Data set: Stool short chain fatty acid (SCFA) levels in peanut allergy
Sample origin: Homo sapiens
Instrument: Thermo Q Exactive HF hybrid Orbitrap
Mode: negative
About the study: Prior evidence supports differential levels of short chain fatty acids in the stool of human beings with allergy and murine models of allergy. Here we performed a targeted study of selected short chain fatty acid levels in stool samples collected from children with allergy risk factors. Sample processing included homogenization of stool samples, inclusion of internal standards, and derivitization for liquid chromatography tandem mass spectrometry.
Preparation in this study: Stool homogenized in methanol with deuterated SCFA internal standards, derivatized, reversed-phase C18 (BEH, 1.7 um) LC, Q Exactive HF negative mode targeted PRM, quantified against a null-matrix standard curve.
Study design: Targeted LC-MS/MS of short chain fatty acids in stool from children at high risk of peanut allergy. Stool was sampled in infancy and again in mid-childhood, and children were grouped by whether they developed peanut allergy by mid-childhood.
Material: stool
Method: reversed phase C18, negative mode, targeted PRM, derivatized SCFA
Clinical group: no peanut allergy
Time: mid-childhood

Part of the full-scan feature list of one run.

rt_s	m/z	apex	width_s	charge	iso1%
490	324.0872	2.8e4	4	-	-
490	395.9081	2.4e4	48	-	-
490	150.9457	2.3e4	2	-	-
490	341.1542	2.1e4	2	-	-
490	299.1488	1.9e4	5	-	-
490	250.8870	1.8e4	6	-	-
490	263.0042	1.7e4	3	-	-
490	277.9074	1.7e4	4	-	-
490	294.8848	1.7e4	26	-	-
490	301.9179	1.7e4	12	-	-
490	436.0212	1.5e4	5	-	-
490	459.1573	1.1e4	2	-	-
490	165.0546	1.1e4	33	-	-
490	289.0997	2.9e4	4	-	-
490	301.1229	2.5e4	3	-	-
490	248.9089	2.1e4	8	-	-
490	443.8651	2.0e4	71	-	-
490	339.0871	1.9e4	4	-	-
490	395.0195	1.9e4	4	-	-
490	325.0032	1.9e4	3	-	-
490	157.0495	1.7e4	10	-	-
490	171.0264	1.4e4	9	-	-
491	371.0323	2.1e4	4	-	-
491	379.1557	2.0e4	2	-	-
491	325.0319	1.6e4	5	-	-
491	283.1007	1.5e4	6	-	-
491	305.0331	2.6e4	5	-	-
491	156.8944	2.1e4	51	-	-
491	404.0972	1.8e4	3	-	-
491	463.8954	1.2e4	5	-	-
491	385.9384	1.2e4	4	-	-
491	390.9012	1.1e4	5	-	-
491	366.0349	1.1e4	2	-	-
491	384.8842	9.8e3	7	-	-
492	461.0593	1.9e4	2	-	-
492	486.1765	1.9e4	3	-	-
492	466.0960	1.8e4	3	-	-
492	263.1555	1.4e4	4	-	-
492	367.0104	1.8e4	4	-	-
492	199.8988	1.5e4	57	-	-
492	427.8579	1.4e4	62	-	-
492	209.1115	1.9e4	5	-	-
492	325.9927	1.4e4	2	-	-
492	346.9529	1.2e4	3	-	-
493	320.0648	2.1e4	3	-	-
493	243.1234	1.9e4	9	-	-
493	277.8764	1.8e4	44	-	-
493	359.8708	1.6e4	50	-	-
493	168.0291	1.1e4	11	-	-
493	434.9977	2.7e4	4	-	-
493	255.9215	2.5e4	71	-	-
493	216.8982	1.2e4	2	-	-
493	210.9364	1.2e4	61	-	-
493	197.0811	1.2e4	1	-	-
493	156.9146	1.2e4	4	-	-
493	363.8690	1.2e4	3	-	-
493	196.9431	1.1e4	32	-	-
493	235.8618	9.6e3	42	-	-
493	351.9008	9.5e3	5	-	-
493	243.9557	8.6e3	59	-	-
493	356.1616	8.4e3	22	-	-
493	172.8669	7.4e3	3	-	-
493	229.1076	1.9e4	42	-	-
493	182.8991	1.8e4	61	-	-
493	232.9313	1.2e4	60	-	-
493	328.8943	1.2e4	50	-	-
493	345.9014	9.9e3	60	-	-
493	215.9259	8.5e3	44	-	-
493	403.8781	8.3e3	4	-	-
493	358.1773	7.8e3	3	-	-
493	318.9786	2.0e4	4	-	-
493	223.9015	1.1e4	60	-	-
493	325.8618	9.9e3	17	-	-
493	263.8890	9.2e3	15	-	-
494	343.8667	1.8e4	28	-	-
494	320.9764	1.7e4	1	-	-
494	250.1445	9.8e3	33	-	-
494	179.9017	9.3e3	59	-	-
494	209.9183	9.2e3	60	-	-
494	159.9808	7.9e3	45	-	-
494	288.9141	7.6e3	2	-	-
494	230.8994	2.1e4	63	-	-
494	299.1319	1.6e4	6	-	-
494	242.8741	1.1e4	6	-	-
494	174.0011	8.8e3	25	-	-
494	239.9345	7.2e3	8	-	-
495	249.9045	1.6e4	61	-	-
495	290.9029	1.0e4	37	-	-
495	245.1026	8.7e3	13	-	-
495	369.9053	8.6e3	53	-	-
495	322.1597	1.7e4	4	-	-
495	218.9817	1.4e4	42	-	-
495	224.9208	1.2e4	62	-	-
495	306.0551	7.5e3	2	-	-
495	178.8143	1.1e4	6	-	-
495	464.8781	7.0e3	1	-	-
495	310.8619	6.4e3	2	-	-
495	171.9400	6.4e3	5	-	-
496	445.1111	2.2e4	3	-	-
496	162.0186	7.9e3	12	-	-
